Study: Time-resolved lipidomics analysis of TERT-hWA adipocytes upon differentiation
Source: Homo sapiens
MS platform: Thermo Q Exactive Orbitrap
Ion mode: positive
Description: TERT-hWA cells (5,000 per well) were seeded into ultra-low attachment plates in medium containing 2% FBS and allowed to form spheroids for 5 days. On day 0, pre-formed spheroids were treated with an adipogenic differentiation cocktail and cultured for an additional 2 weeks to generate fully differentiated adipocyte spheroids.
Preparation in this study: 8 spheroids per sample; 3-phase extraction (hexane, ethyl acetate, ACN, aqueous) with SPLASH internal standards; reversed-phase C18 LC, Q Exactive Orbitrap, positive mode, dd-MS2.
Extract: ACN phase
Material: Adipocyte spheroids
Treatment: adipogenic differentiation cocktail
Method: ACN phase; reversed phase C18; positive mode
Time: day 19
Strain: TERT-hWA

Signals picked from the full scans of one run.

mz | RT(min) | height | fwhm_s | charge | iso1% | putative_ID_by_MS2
876.5615 | 8.05 | 3.4e5 | 11 | 1 | 47 |
850.2527 | 8.18 | 3.2e5 | 11 | 1 | 79 |
521.3824 | 8.18 | 2.7e5 | 21 | 1 | 32 | C29H54O6 [M+Na]+
734.4980 | 8.23 | 1.1e6 | 16 | 1 | 44 | PS 32:1, C38H72NO10P [M+H]+
516.4270 | 8.23 | 3.2e5 | 24 | 1 | 31 | C29H54O6 [M+NH4]+
544.4583 | 8.23 | 2.0e5 | 21 | 1 | 43 |
626.2166 | 8.36 | 1.3e6 | 19 | 1 | 57 |
462.3623 | 8.36 | 2.6e5 | 22 | 1 | 27 |
490.3934 | 8.36 | 2.2e5 | 19 | 1 | 24 |
467.3174 | 8.36 | 2.0e5 | 22 | 1 | 30 |
675.5446 | 8.50 | 5.1e5 | 22 | 1 | 41 | SM 32:1;O2, C37H75N2O6P [M+H]+
847.6045 | 8.50 | 3.7e5 | 11 | 1 | 40 |
678.5079 | 8.54 | 4.4e5 | 24 | 1 | 44 | PC 28:0, C36H72NO8P [M+H]+
553.3906 | 8.54 | 4.0e5 | 13 | 1 | 39 |
531.4087 | 8.54 | 2.6e5 | 11 | 1 | 34 |
730.5389 | 8.59 | 1.7e7 | 21 | 1 | 45 | C40H77NO8P+
701.5602 | 8.59 | 4.9e5 | 24 | 1 | 42 | SM 34:2;O2, C39H77N2O6P [M+H]+
820.5083 | 8.59 | 2.4e5 | 24 | - | - |
704.5234 | 8.63 | 6.2e6 | 29 | 1 | 43 | C38H75NO8P+
688.4920 | 8.72 | 3.2e6 | 13 | 1 | 41 |
752.5206 | 8.72 | 1.1e6 | 24 | 1 | 46 | C40H76NO8P [M+Na]+
726.5054 | 8.72 | 5.3e5 | 24 | 1 | 47 | C38H74NNaO8P+
710.4738 | 8.72 | 3.5e5 | 13 | 1 | 43 |
759.5881 | 8.77 | 4.3e6 | 13 | 1 | 44 |
570.5478 | 8.77 | 1.2e6 | 13 | 1 | 37 |
764.5436 | 8.77 | 8.6e5 | 13 | 1 | 43 |
742.5616 | 8.77 | 5.9e5 | 13 | 1 | 43 |
786.5255 | 8.77 | 4.5e5 | 13 | 1 | 40 |
755.5577 | 8.77 | 4.1e5 | 16 | - | - |
662.4764 | 8.77 | 3.0e5 | 19 | 1 | 33 |
758.5838 | 8.77 | 2.5e5 | 13 | - | - |
1194.8200 | 8.85 | 2.2e5 | 11 | 1 | 90 |
756.5550 | 8.90 | 5.7e5 | 62 | - | - | PC 34:3, C42H78NO8P [M+H]+
780.5550 | 9.08 | 5.9e5 | 22 | 1 | 51 | PC 36:5, C44H78NO8P [M+H]+
880.5922 | 9.08 | 2.0e5 | 16 | 1 | 57 | PI 36:2, C45H83O13P [M+NH4]+
854.5768 | 9.12 | 1.4e6 | 13 | 1 | 49 | PI 34:1, C43H81O13P [M+NH4]+
859.5319 | 9.12 | 4.0e5 | 13 | 1 | 49 | C43H81O13P [M+Na]+
577.5200 | 9.12 | 3.9e5 | 13 | 1 | 44 |
837.5501 | 9.12 | 3.0e5 | 13 | 1 | 49 |
881.5140 | 9.12 | 2.3e5 | 13 | 1 | 50 |
689.5601 | 9.17 | 2.6e5 | 24 | 1 | 39 |
738.5081 | 9.21 | 3.6e5 | 13 | 1 | 45 | C41H73NO8P+
924.2717 | 9.21 | 2.4e5 | 11 | 1 | 79 |
718.5394 | 9.30 | 2.9e5 | 24 | 1 | 46 |
559.4344 | 9.44 | 2.9e5 | 11 | 1 | 37 |
752.4900 | 9.48 | 1.1e6 | 13 | 1 | 55 |
762.5293 | 9.48 | 7.9e5 | 19 | 1 | 45 | PS 34:1, C40H76NO10P [M+H]+
353.2480 | 9.48 | 3.3e5 | 13 | 1 | 25 |
547.4004 | 9.48 | 3.0e5 | 13 | 1 | 32 |
443.2800 | 9.48 | 2.6e5 | 13 | 1 | 27 |
544.4584 | 9.48 | 2.2e5 | 19 | 1 | 32 | C31H58O6 [M+NH4]+
549.4137 | 9.48 | 2.1e5 | 19 | 1 | 33 | C31H58O6 [M+Na]+
569.3824 | 9.52 | 2.7e5 | 13 | 1 | 34 |
700.2355 | 9.57 | 6.3e5 | 16 | 1 | 64 |
806.5703 | 9.57 | 4.8e5 | 24 | 1 | 50 | PC 38:6, C46H80NO8P [M+H]+
624.8483 | 9.57 | 2.1e5 | 302 | - | - |
566.8897 | 9.61 | 3.8e5 | 310 | - | - |
634.8771 | 9.61 | 2.8e5 | 243 | - | - |
255.0591 | 9.61 | 2.0e5 | 348 | - | - |
488.8733 | 9.66 | 3.5e5 | 350 | - | - |
536.1662 | 9.70 | 1.7e6 | 19 | 1 | 45 |
764.5214 | 9.75 | 2.7e5 | 13 | 1 | 50 | C43H75NO8P+
828.6144 | 9.84 | 3.6e5 | 22 | 1 | 51 |
722.5110 | 9.84 | 2.0e5 | 16 | 1 | 49 |
738.6466 | 9.88 | 1.8e7 | 22 | 1 | 45 |
758.5690 | 9.88 | 1.5e7 | 30 | 1 | 47 | C42H81NO8P+
703.5754 | 9.88 | 7.9e6 | 22 | 1 | 44 |
706.5387 | 9.88 | 3.4e6 | 24 | 1 | 50 | PC 30:0, C38H76NO8P [M+H]+
760.6283 | 9.88 | 2.6e6 | 22 | 1 | 45 |
782.5692 | 9.88 | 2.4e6 | 24 | 1 | 47 |
780.5510 | 9.88 | 1.5e6 | 32 | 1 | 54 | C42H80NO8P [M+Na]+
737.6404 | 9.88 | 8.6e5 | 19 | - | - |
732.6416 | 9.88 | 4.4e5 | 24 | 1 | 43 |
728.5213 | 9.88 | 3.8e5 | 24 | 1 | 51 |
768.0438 | 9.88 | 3.2e5 | 27 | 1 | 24 |
739.5962 | 9.88 | 2.6e5 | 24 | 1 | 36 |
732.4477 | 9.88 | 2.1e5 | 24 | - | - |
793.5438 | 9.88 | 2.0e5 | 16 | 1 | 44 |
732.5543 | 9.93 | 1.7e8 | 22 | 1 | 45 |
754.5353 | 9.93 | 2.0e7 | 24 | 1 | 44 |
822.5230 | 9.93 | 4.4e6 | 24 | 1 | 46 |
755.0370 | 9.93 | 1.8e6 | 22 | 1 | 18 |
808.5847 | 9.93 | 1.3e6 | 24 | 1 | 49 |
743.5445 | 9.93 | 1.1e6 | 19 | 2 | 79 |
725.5575 | 9.93 | 9.6e5 | 24 | 1 | 49 |
890.5094 | 9.93 | 6.4e5 | 22 | 1 | 41 |
812.4932 | 9.93 | 5.0e5 | 22 | 1 | 47 |
757.5822 | 9.93 | 3.9e5 | 19 | 2 | 101 |
848.5391 | 9.93 | 3.3e5 | 32 | 1 | 50 |
804.5515 | 9.93 | 2.6e5 | 27 | 1 | 54 |
958.4995 | 9.93 | 2.2e5 | 27 | 1 | 61 |
838.4951 | 9.93 | 2.1e5 | 22 | - | - |
770.5089 | 9.97 | 1.1e6 | 24 | 1 | 49 |
788.5260 | 9.97 | 2.8e5 | 22 | 2 | 86 |
839.5115 | 9.97 | 2.7e5 | 27 | 1 | 47 |
716.5233 | 10.02 | 4.0e6 | 14 | 1 | 45 | PE 34:2, C39H74NO8P [M+H]+
738.5033 | 10.02 | 5.3e5 | 16 | 1 | 44 | C39H74NNaO8P+
690.5074 | 10.06 | 2.1e7 | 14 | 1 | 41 |
712.4895 | 10.06 | 2.6e6 | 14 | 1 | 42 |
734.4720 | 10.06 | 9.4e5 | 16 | 1 | 38 |
767.5421 | 10.06 | 4.8e5 | 27 | 1 | 41 |
802.4586 | 10.06 | 3.4e5 | 16 | 1 | 50 |
740.5219 | 10.11 | 2.8e6 | 14 | 1 | 49 | C41H75NO8P+
766.5383 | 10.11 | 5.9e5 | 16 | - | - | C43H77NO8P+
762.5000 | 10.11 | 3.5e5 | 11 | 1 | 41 |
509.5048 | 10.38 | 6.2e5 | 16 | 1 | 34 | C32H65N2O2+
554.5626 | 10.38 | 2.9e5 | 13 | 1 | 34 |
531.4866 | 10.38 | 2.7e5 | 16 | 1 | 36 |
705.5919 | 10.47 | 4.2e5 | 24 | 1 | 46 |
765.0649 | 10.47 | 3.7e5 | 19 | 1 | 48 |
753.6139 | 10.51 | 1.3e8 | 25 | 1 | 45 |
775.5948 | 10.51 | 1.5e7 | 22 | 1 | 43 |
752.6080 | 10.51 | 8.3e6 | 25 | - | - |
843.5828 | 10.51 | 3.0e6 | 19 | 1 | 47 |
776.0968 | 10.51 | 1.2e6 | 16 | 1 | 15 |
774.5881 | 10.51 | 9.0e5 | 22 | - | - |
791.5677 | 10.51 | 7.6e5 | 22 | 1 | 41 |
764.6034 | 10.51 | 6.0e5 | 19 | 2 | 101 |
911.5705 | 10.51 | 5.1e5 | 24 | 1 | 47 |
772.5844 | 10.51 | 2.1e5 | 33 | 1 | 55 |
784.5823 | 10.56 | 9.5e5 | 98 | 1 | 52 |
742.5752 | 10.56 | 6.7e5 | 30 | 1 | 45 | PC O-34:3, C42H80NO7P [M+H]+
833.5525 | 10.56 | 3.9e5 | 19 | 1 | 40 |
753.5228 | 10.56 | 3.4e5 | 22 | - | - |
751.6006 | 10.56 | 2.7e5 | 25 | - | - |
979.5589 | 10.56 | 2.5e5 | 22 | 1 | 69 |
716.5593 | 10.60 | 1.7e6 | 27 | 1 | 44 | PC O-32:2, C40H78NO7P [M+H]+
746.5702 | 10.60 | 9.4e5 | 30 | 1 | 46 | C41H80NO8P [M+H]+
753.6708 | 10.60 | 5.4e5 | 30 | 1 | 45 |
711.5671 | 10.65 | 1.8e6 | 14 | 1 | 41 |
722.5095 | 10.65 | 4.9e5 | 14 | - | - | C39H74NNaO7P+
750.5440 | 10.65 | 2.2e5 | 11 | - | - |
766.5368 | 10.65 | 2.1e5 | 16 | - | - |
700.5282 | 10.70 | 3.0e6 | 16 | 1 | 44 | C39H75NO7P+
587.4651 | 10.70 | 1.1e6 | 14 | 1 | 44 |
582.5098 | 10.70 | 8.0e5 | 14 | 1 | 39 | DG 32:2, C35H64O5 [M+NH4]+
561.4492 | 10.70 | 3.8e5 | 16 | 1 | 36 |
724.5250 | 10.74 | 6.3e5 | 16 | 1 | 53 |
742.5385 | 10.74 | 3.2e5 | 19 | - | - |
790.5598 | 10.74 | 2.8e5 | 22 | - | - |
674.5127 | 10.79 | 9.8e6 | 14 | 1 | 42 |
718.4761 | 10.79 | 5.6e5 | 14 | 1 | 37 |
744.5909 | 10.79 | 4.4e5 | 35 | 1 | 52 |
786.4636 | 10.79 | 2.2e5 | 16 | 1 | 53 |
708.5121 | 10.83 | 3.2e7 | 14 | 1 | 48 |
663.4546 | 10.83 | 3.1e7 | 14 | 1 | 47 | Tris(2,4-di-tert-butylphenyl)phosphate, C42H63O4P [M+H]+
680.4810 | 10.83 | 2.8e7 | 14 | 1 | 47 |
685.4360 | 10.83 | 1.4e7 | 14 | 1 | 47 |
764.5741 | 10.83 | 6.0e6 | 16 | 1 | 57 |
701.4103 | 10.83 | 3.1e6 | 16 | 1 | 50 |
750.5597 | 10.83 | 2.4e6 | 14 | 1 | 56 |
736.5433 | 10.83 | 1.6e6 | 16 | 1 | 50 |
694.4963 | 10.83 | 1.4e6 | 16 | 1 | 51 |
723.5097 | 10.83 | 9.5e5 | 16 | - | - |
726.4628 | 10.83 | 8.6e5 | 14 | 1 | 48 |
778.5908 | 10.83 | 4.0e5 | 14 | 1 | 58 |
784.5297 | 10.83 | 3.0e5 | 14 | 1 | 44 |
796.5639 | 10.83 | 2.5e5 | 14 | 1 | 61 |
610.1851 | 10.92 | 8.4e6 | 16 | 1 | 55 |
834.6014 | 10.97 | 5.5e5 | 24 | 1 | 55 | PC 40:6, C48H84NO8P [M+H]+
718.5753 | 11.01 | 1.4e6 | 32 | 1 | 45 | PC O-32:1, C40H80NO7P [M+H]+
742.5396 | 11.10 | 3.8e5 | 16 | 1 | 48 | C41H77NO8P+
786.6011 | 11.24 | 4.4e6 | 29 | 1 | 48 | C44H85NO8P+
731.4690 | 11.24 | 3.1e5 | 13 | 1 | 53 |
550.2185 | 11.24 | 2.1e5 | 13 | 1 | 45 |
537.3956 | 11.28 | 3.1e5 | 16 | 1 | 30 |
532.4404 | 11.28 | 2.0e5 | 13 | - | - |
744.5555 | 11.33 | 1.1e6 | 16 | 1 | 45 |
760.5145 | 11.33 | 4.2e5 | 27 | 1 | 42 |
808.5832 | 11.33 | 4.1e5 | 32 | 1 | 52 |
760.6438 | 11.33 | 2.6e5 | 29 | 1 | 43 |
918.5431 | 11.33 | 2.3e5 | 29 | 1 | 56 |
560.5022 | 11.33 | 2.2e5 | 13 | 1 | 36 |
538.5202 | 11.33 | 2.0e5 | 16 | - | - |
760.5861 | 11.37 | 5.5e7 | 27 | 1 | 47 | C42H82NO8P [M+H]+
810.6013 | 11.37 | 7.1e5 | 27 | 1 | 53 | PC 38:4, C46H84NO8P [M+H]+
782.5671 | 11.42 | 6.2e6 | 24 | 1 | 46 | C42H82NNaO8P+
850.5550 | 11.42 | 1.3e6 | 24 | 1 | 46 |
783.0691 | 11.42 | 3.4e5 | 19 | 1 | 18 |
798.5410 | 11.42 | 3.2e5 | 24 | 1 | 51 |
718.5396 | 11.46 | 8.0e6 | 16 | 1 | 45 | C39H77NO8P+
734.5705 | 11.46 | 3.3e6 | 29 | 1 | 46 |
740.5217 | 11.46 | 1.3e6 | 16 | 1 | 42 | C39H76NNaO8P+
836.6166 | 11.46 | 5.9e5 | 27 | 1 | 60 |
762.5024 | 11.46 | 4.8e5 | 19 | 1 | 46 |
731.6075 | 11.46 | 4.3e5 | 27 | 1 | 50 | SM 36:1;O2, C41H83N2O6P [M+H]+
756.5526 | 11.46 | 3.7e5 | 24 | 1 | 49 |
830.4907 | 11.46 | 2.1e5 | 19 | 1 | 43 |
768.5541 | 11.51 | 1.9e6 | 16 | 1 | 50 |
790.5344 | 11.51 | 2.7e5 | 13 | 1 | 52 |
688.5281 | 11.51 | 2.5e5 | 19 | 1 | 43 | C38H74NO7P [M+H]+
726.5450 | 11.82 | 2.3e5 | 19 | 1 | 44 |
537.5366 | 11.91 | 1.4e7 | 16 | 1 | 37 |
559.5184 | 11.91 | 7.1e6 | 19 | 1 | 38 |
582.5944 | 11.91 | 5.3e6 | 19 | 1 | 40 |
638.6571 | 11.91 | 8.1e5 | 19 | 1 | 43 |
575.4924 | 11.91 | 5.8e5 | 19 | 1 | 41 |
624.6415 | 11.91 | 2.9e5 | 19 | 1 | 47 |
684.2044 | 12.04 | 1.3e7 | 16 | 1 | 66 |
728.5602 | 12.04 | 9.5e5 | 19 | 1 | 46 | C41H79NO7P+
812.6178 | 12.08 | 4.4e5 | 43 | 1 | 56 | PC 38:3, C46H86NO8P [M+H]+
615.4972 | 12.08 | 3.9e5 | 16 | 1 | 42 |
610.5418 | 12.08 | 2.8e5 | 13 | 1 | 39 |
770.6068 | 12.13 | 2.3e5 | 40 | 1 | 52 |
589.4815 | 12.17 | 1.3e6 | 13 | 1 | 40 |
702.5446 | 12.22 | 3.3e6 | 19 | 1 | 45 | C39H76NO7P [M+H]+
744.5916 | 12.22 | 7.3e5 | 43 | 1 | 46 |
584.5262 | 12.22 | 6.3e5 | 13 | 1 | 40 | DG 32:1, C35H66O5 [M+NH4]+
724.5266 | 12.22 | 5.8e5 | 19 | 1 | 43 | C39H76NO7P [M+Na]+
605.4556 | 12.22 | 3.0e5 | 13 | 1 | 43 |
774.6018 | 12.22 | 2.9e5 | 35 | - | - |
744.1716 | 12.31 | 3.9e5 | 16 | 1 | 65 |
624.2377 | 12.58 | 3.8e6 | 13 | 1 | 60 |
746.6069 | 12.58 | 5.6e5 | 43 | 1 | 49 |
785.6545 | 12.62 | 1.9e5 | 65 | 1 | 51 |
652.5526 | 12.67 | 5.5e5 | 16 | 1 | 45 |
657.5080 | 12.67 | 4.9e5 | 14 | 1 | 61 |
626.5369 | 12.80 | 5.3e5 | 25 | 1 | 40 |
631.4922 | 12.85 | 4.3e5 | 25 | 1 | 40 |
811.6701 | 12.85 | 2.8e5 | 41 | 1 | 52 | C47H92N2O6P+
746.5706 | 12.90 | 5.6e5 | 16 | 1 | 48 |
810.5999 | 12.94 | 2.3e5 | 38 | 1 | 51 | C44H86NNaO8P+
788.6176 | 12.98 | 2.9e6 | 38 | 1 | 49 | C44H86NO8P [M+H]+
576.5360 | 13.12 | 4.9e6 | 19 | 1 | 39 |
531.4784 | 13.12 | 2.4e5 | 16 | 1 | 42 |
548.5050 | 13.17 | 1.6e7 | 16 | 1 | 39 | C35H66NO3+
569.4341 | 13.17 | 6.2e6 | 19 | 1 | 39 |
553.4602 | 13.17 | 2.0e6 | 19 | 1 | 40 |
475.4157 | 13.17 | 5.7e5 | 16 | 1 | 32 |
562.5207 | 13.17 | 3.0e5 | 16 | 1 | 38 |
758.2230 | 13.26 | 7.2e6 | 16 | 1 | 72 |
565.5677 | 13.48 | 7.0e6 | 16 | 1 | 38 |
610.6256 | 13.48 | 2.2e6 | 16 | 1 | 41 |
666.6883 | 13.48 | 4.0e5 | 16 | 1 | 45 |
643.5281 | 13.48 | 3.2e5 | 16 | 1 | 46 |
638.5729 | 13.48 | 2.2e5 | 16 | 1 | 48 |
587.5495 | 13.52 | 3.9e6 | 19 | 1 | 40 |
603.5233 | 13.52 | 3.2e5 | 19 | 1 | 44 |
617.5126 | 13.62 | 4.8e5 | 16 | 1 | 42 |
612.5574 | 13.62 | 2.6e5 | 16 | 1 | 46 | DG 34:1, C37H70O5 [M+NH4]+
818.1898 | 13.62 | 1.9e5 | 19 | 1 | 73 |
730.5756 | 13.66 | 3.9e5 | 19 | 1 | 46 |
591.4970 | 13.75 | 2.3e5 | 13 | 1 | 47 |
698.2563 | 13.84 | 6.7e6 | 13 | 1 | 70 |
680.5837 | 14.02 | 2.0e5 | 24 | 1 | 44 |
654.5680 | 14.15 | 3.5e6 | 13 | 1 | 42 | TG 36:1, C39H72O6 [M+NH4]+
659.5232 | 14.15 | 2.6e6 | 13 | 1 | 43 |
813.6859 | 14.15 | 1.2e6 | 48 | 1 | 52 | SM 42:2;O2, C47H93N2O6P [M+H]+
675.4972 | 14.15 | 8.3e5 | 16 | 1 | 40 |
682.5992 | 14.15 | 7.9e5 | 13 | 1 | 45 |
628.5523 | 14.24 | 3.5e5 | 13 | 1 | 34 | C37H70O6 [M+NH4]+
633.5077 | 14.24 | 2.6e5 | 13 | 1 | 37 |
832.2419 | 14.37 | 2.3e6 | 13 | 1 | 79 |
647.4600 | 14.42 | 4.2e6 | 16 | 1 | 48 |
787.6702 | 14.64 | 4.2e5 | 48 | 1 | 51 |
772.2751 | 15.00 | 2.7e6 | 13 | 1 | 76 |
593.5992 | 15.04 | 1.3e6 | 19 | 1 | 38 |
638.6572 | 15.04 | 3.5e5 | 24 | 1 | 42 |
615.5810 | 15.09 | 7.6e5 | 21 | 1 | 39 |
907.2615 | 15.35 | 4.7e5 | 16 | 1 | 82 |
906.2607 | 15.40 | 5.0e5 | 16 | - | - |
682.5993 | 15.49 | 9.7e5 | 27 | 1 | 45 | TG 38:1, C41H76O6 [M+NH4]+
687.5546 | 15.49 | 7.9e5 | 27 | 1 | 44 | C41H76O6 [M+Na]+
703.5281 | 15.49 | 2.2e5 | 27 | 1 | 56 |
656.5838 | 15.66 | 3.5e5 | 13 | 1 | 42 | C39H74O6 [M+NH4]+
661.5392 | 15.66 | 2.4e5 | 24 | 1 | 42 |
846.2941 | 16.02 | 5.5e5 | 13 | 1 | 79 |
815.7016 | 16.20 | 4.8e5 | 56 | 1 | 53 | SM 42:1;O2, C47H95N2O6P [M+H]+
710.6307 | 16.51 | 2.6e5 | 21 | 1 | 47 | TG 40:1, C43H80O6 [M+NH4]+
715.5860 | 16.51 | 2.1e5 | 21 | 1 | 52 |
795.6487 | 17.31 | 2.1e5 | 13 | 1 | 51 |
823.6798 | 18.33 | 6.2e5 | 13 | 1 | 51 |
818.7245 | 18.33 | 5.9e5 | 16 | 1 | 61 |
839.6538 | 18.33 | 1.9e5 | 13 | 1 | 58 |
351.0998 | 18.42 | 2.8e5 | 916 | - | - |
792.7088 | 18.51 | 8.5e5 | 16 | 1 | 53 |
797.6641 | 18.51 | 8.1e5 | 19 | 1 | 54 |
813.6382 | 18.51 | 2.3e5 | 19 | 1 | 50 |
766.6932 | 18.60 | 2.3e5 | 19 | 1 | 55 |
771.6484 | 18.60 | 2.0e5 | 19 | 1 | 54 |
317.1154 | 19.13 | 2.1e5 | 908 | - | - |
760.8234 | 19.26 | 2.1e5 | 855 | - | - |
846.7560 | 19.39 | 4.7e5 | 16 | 1 | 55 | TG 50:3, C53H96O6 [M+NH4]+
851.7113 | 19.39 | 4.5e5 | 16 | 1 | 55 |
566.8898 | 19.53 | 6.4e5 | 908 | - | - |
820.7402 | 19.57 | 2.6e6 | 16 | 1 | 58 | TG 48:2, C51H94O6 [M+NH4]+
825.6954 | 19.57 | 2.4e6 | 16 | 1 | 56 |
841.6692 | 19.57 | 7.0e5 | 16 | 1 | 55 |
848.7697 | 19.57 | 2.7e5 | 16 | 1 | 55 |
770.8522 | 19.57 | 2.3e5 | 837 | - | - |
634.8772 | 19.66 | 4.3e5 | 898 | - | - |
794.7243 | 19.70 | 7.9e5 | 19 | 1 | 53 |
799.6797 | 19.70 | 6.8e5 | 19 | 1 | 51 |
815.6540 | 19.70 | 1.9e5 | 19 | 1 | 57 |
692.8360 | 20.37 | 2.7e5 | 900 | - | - |
848.7715 | 20.59 | 1.6e6 | 16 | 1 | 61 | TG 50:2, C53H98O6 [M+NH4]+
853.7268 | 20.59 | 1.4e6 | 16 | 1 | 61 | C53H98O6 [M+Na]+
905.7577 | 20.59 | 2.0e5 | 19 | 1 | 55 |
869.7009 | 20.63 | 4.4e5 | 19 | 1 | 64 |
879.7424 | 20.72 | 3.2e5 | 21 | 1 | 55 |
556.8610 | 20.77 | 4.4e5 | 914 | - | - |
874.7872 | 20.77 | 3.2e5 | 21 | 1 | 60 |
822.7558 | 20.81 | 1.4e6 | 16 | 1 | 60 | TG 48:1, C51H96O6 [M+NH4]+
827.7112 | 20.81 | 1.2e6 | 16 | 1 | 59 | C51H96O6 [M+Na]+
843.6851 | 20.81 | 3.2e5 | 16 | 1 | 56 |
624.8485 | 20.90 | 3.5e5 | 911 | - | - |
801.6954 | 20.99 | 2.7e5 | 19 | 1 | 56 |
796.7402 | 20.99 | 2.6e5 | 19 | 1 | 56 | TG 46:0, C49H94O6 [M+NH4]+
498.9023 | 21.16 | 9.4e5 | 911 | - | - |
702.8647 | 21.21 | 3.3e5 | 877 | - | - |
902.8182 | 21.47 | 2.8e5 | 24 | 1 | 64 | TG 54:3, C57H104O6 [M+NH4]+
907.7739 | 21.47 | 2.4e5 | 27 | 1 | 68 |
430.9146 | 21.52 | 1.5e6 | 916 | - | - |
876.8027 | 21.65 | 5.4e5 | 19 | 1 | 69 | TG 52:2, C55H102O6 [M+NH4]+
881.7580 | 21.65 | 4.7e5 | 19 | 1 | 64 | C55H102O6 [M+Na]+
850.7870 | 21.83 | 5.6e5 | 19 | 1 | 59 |
855.7424 | 21.83 | 4.9e5 | 19 | 1 | 60 |
824.7710 | 22.09 | 3.0e5 | 16 | 1 | 51 |
829.7268 | 22.09 | 2.2e5 | 19 | 1 | 61 |
490.8702 | 22.85 | 2.0e5 | 919 | - | - |
550.5114 | 26.96 | 2.9e5 | 477 | - | - |
363.1721 | 27.04 | 1.9e5 | 780 | - | - |
251.0472 | 27.13 | 4.2e5 | 804 | - | - |
372.3198 | 27.13 | 1.9e5 | 767 | - | - |
548.5048 | 27.22 | 3.5e6 | 546 | 1 | 41 | C35H66NO3+
492.4057 | 27.22 | 4.9e5 | 637 | - | - | C30H54NO4+
328.0818 | 27.22 | 2.5e5 | 772 | - | - |
327.1419 | 27.22 | 1.9e5 | 820 | - | - |
391.2848 | 27.26 | 8.7e6 | 799 | 1 | 27 |
327.0085 | 27.26 | 2.8e6 | 911 | - | - |
251.1857 | 27.26 | 6.3e5 | 1299 | - | - | C12H27O5+
280.1629 | 27.31 | 1.3e6 | 801 | - | - |
331.0025 | 27.31 | 9.0e5 | 804 | 1 | 12 |
313.1438 | 27.35 | 3.1e6 | 895 | - | - | C19H20O4 [M+H]+
327.0785 | 27.49 | 1.2e6 | 863 | - | - |
255.1595 | 27.49 | 3.1e5 | 687 | - | - |
371.3161 | 27.53 | 7.8e5 | 796 | - | - | C22H43O4+
614.4848 | 27.53 | 2.2e5 | 945 | - | - |
419.3163 | 27.58 | 6.0e5 | 661 | - | - | C26H43O4+
393.2898 | 27.58 | 2.2e5 | 297 | - | - |
297.2426 | 27.62 | 3.2e5 | 948 | - | - |
294.1552 | 27.62 | 2.0e5 | 838 | - | - |
279.1595 | 27.67 | 7.2e6 | 801 | - | - | C16H23O4+
545.3402 | 27.67 | 3.6e5 | 661 | - | - |
284.9616 | 27.71 | 1.5e6 | 549 | 1 | 8 | C6H12Cl3O4P [M+H]+
329.0055 | 27.75 | 2.7e6 | 873 | - | - |
314.1472 | 27.75 | 6.8e5 | 849 | - | - |
478.3901 | 27.84 | 3.1e5 | 642 | - | - |
369.1255 | 27.89 | 6.9e5 | 796 | - | - | C21H22O4P+
570.4588 | 27.93 | 3.1e5 | 1140 | - | - | C29H64NO9+
313.1930 | 27.98 | 5.6e5 | 871 | - | - |
468.3905 | 28.02 | 3.6e5 | 1172 | - | - |
378.2492 | 28.06 | 3.6e5 | 674 | - | - |
331.2028 | 28.20 | 2.5e5 | 549 | - | - |
271.1462 | 28.29 | 4.3e5 | 700 | - | - |
361.2226 | 28.37 | 3.9e5 | 732 | - | - | Tributyl citrate, C18H32O7 [M+H]+
289.2741 | 28.37 | 2.6e5 | 953 | - | - |
354.2856 | 28.42 | 3.8e5 | 921 | - | - |
283.2636 | 28.46 | 4.5e5 | 1364 | - | - | C18H35O2+
275.2586 | 28.64 | 2.9e5 | 895 | - | - |
287.2221 | 28.73 | 4.6e5 | 690 | - | - |
556.4430 | 28.73 | 2.4e5 | 1004 | - | - |
288.9557 | 28.77 | 4.7e5 | 536 | - | - |
526.4325 | 28.82 | 4.4e5 | 1326 | - | - | C27H60NO8+
272.1861 | 28.90 | 2.3e5 | 916 | - | - |
363.2532 | 29.13 | 1.9e5 | 674 | - | - |
328.0119 | 29.17 | 3.1e5 | 761 | - | - |
424.3640 | 29.26 | 3.8e5 | 1159 | - | - |
291.2534 | 29.52 | 2.4e5 | 948 | - | - |
330.0090 | 29.66 | 2.8e5 | 775 | - | - |
277.1287 | 29.75 | 5.5e5 | 967 | - | - | C12H21O7+
512.4168 | 29.75 | 2.9e5 | 1186 | - | - | C26H58NO8+
267.1724 | 29.79 | 3.8e5 | 1221 | - | - |
267.1959 | 29.79 | 2.9e5 | 988 | - | - |
251.0006 | 29.92 | 2.3e5 | 735 | - | - |
318.1915 | 30.41 | 2.1e5 | 879 | - | - |
264.2538 | 30.45 | 2.3e5 | 993 | - | - |
304.2487 | 30.58 | 7.6e5 | 730 | - | - |
308.2800 | 31.02 | 3.5e5 | 1307 | - | - |
399.2299 | 31.11 | 2.9e5 | 871 | - | - |
271.1156 | 31.16 | 2.1e5 | 844 | - | - |
553.4602 | 31.20 | 7.5e5 | 591 | - | - |
414.2704 | 31.33 | 1.1e6 | 1272 | - | - |
441.2984 | 31.38 | 3.2e5 | 1275 | - | - |
410.8569 | 31.51 | 2.8e5 | 1178 | - | - |
383.2047 | 31.55 | 6.9e5 | 1267 | - | - |
302.1449 | 31.64 | 4.3e5 | 993 | - | - |
330.2197 | 31.64 | 2.6e5 | 1356 | - | - |
259.1908 | 31.78 | 5.2e5 | 913 | - | - |
267.1207 | 31.78 | 1.9e5 | 783 | - | - |
301.1415 | 31.95 | 2.4e6 | 1057 | - | - |
265.2167 | 31.95 | 1.9e5 | 767 | - | - |
413.2669 | 32.00 | 4.3e6 | 1277 | - | - |
273.1851 | 32.00 | 3.3e5 | 788 | - | - |
554.4635 | 32.00 | 3.1e5 | 536 | - | - |
348.9906 | 32.04 | 2.4e5 | 857 | - | - |
335.1257 | 32.08 | 1.2e6 | 1113 | - | - |
438.3797 | 32.08 | 5.9e5 | 1277 | - | - | C23H52NO6+
482.4061 | 32.08 | 5.4e5 | 1323 | - | - | C25H56NO7+
478.8447 | 32.08 | 2.0e5 | 1259 | - | - |
